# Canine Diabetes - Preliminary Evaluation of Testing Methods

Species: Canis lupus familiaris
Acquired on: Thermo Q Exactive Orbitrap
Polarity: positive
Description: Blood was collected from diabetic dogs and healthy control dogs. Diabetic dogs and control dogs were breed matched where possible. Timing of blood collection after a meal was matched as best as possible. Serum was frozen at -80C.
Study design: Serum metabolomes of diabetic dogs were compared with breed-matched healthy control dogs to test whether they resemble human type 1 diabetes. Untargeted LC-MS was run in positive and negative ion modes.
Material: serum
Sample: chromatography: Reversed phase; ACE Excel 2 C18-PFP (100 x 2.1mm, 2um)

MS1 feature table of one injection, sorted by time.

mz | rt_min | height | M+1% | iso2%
143.5431 | 0.83 | 4.1e5 | - | -
125.0595 | 0.83 | 3.3e5 | - | -
111.0199 | 0.83 | 2.6e5 | - | -
166.0788 | 0.83 | 2.5e5 | - | -
139.5194 | 0.83 | 2.1e5 | - | -
74.0712 | 0.83 | 2.0e5 | - | -
235.0383 | 0.83 | 1.8e5 | - | -
373.1067 | 0.83 | 1.7e5 | - | -
308.0638 | 0.83 | 1.6e5 | - | -
264.9995 | 0.84 | 1.1e6 | 11 | -
136.0425 | 0.84 | 9.8e5 | - | -
297.1111 | 0.84 | 4.4e5 | - | -
139.1115 | 0.84 | 3.3e5 | - | -
173.0416 | 0.84 | 2.2e5 | - | -
220.0033 | 0.84 | 1.6e5 | - | -
122.5277 | 0.84 | 8.1e5 | - | -
133.0494 | 0.84 | 4.6e5 | - | -
84.9595 | 0.84 | 4.1e5 | - | -
226.0554 | 0.84 | 3.2e5 | - | -
130.5139 | 0.84 | 2.9e5 | - | -
226.0112 | 0.84 | 2.9e5 | - | -
109.1010 | 0.84 | 2.5e5 | - | -
123.5444 | 0.84 | 1.9e5 | - | -
71.0492 | 0.84 | 1.8e5 | - | -
205.0814 | 0.85 | 9.2e5 | - | -
137.0803 | 0.85 | 8.7e5 | - | -
114.0913 | 0.85 | 2.1e5 | - | -
211.0430 | 0.85 | 8.9e5 | - | -
192.5753 | 0.85 | 3.2e5 | - | -
71.0727 | 0.85 | 2.4e5 | - | -
384.1432 | 0.85 | 2.3e5 | - | -
124.0386 | 0.85 | 2.0e5 | - | -
247.1388 | 0.85 | 2.0e5 | - | -
112.0502 | 0.85 | 6.9e5 | - | -
160.0340 | 0.85 | 5.0e5 | - | -
125.0959 | 0.85 | 4.3e5 | - | -
91.0273 | 0.85 | 3.5e5 | - | -
119.0696 | 0.85 | 3.1e5 | - | -
154.0264 | 0.85 | 2.1e5 | - | -
215.9950 | 0.85 | 1.9e5 | - | -
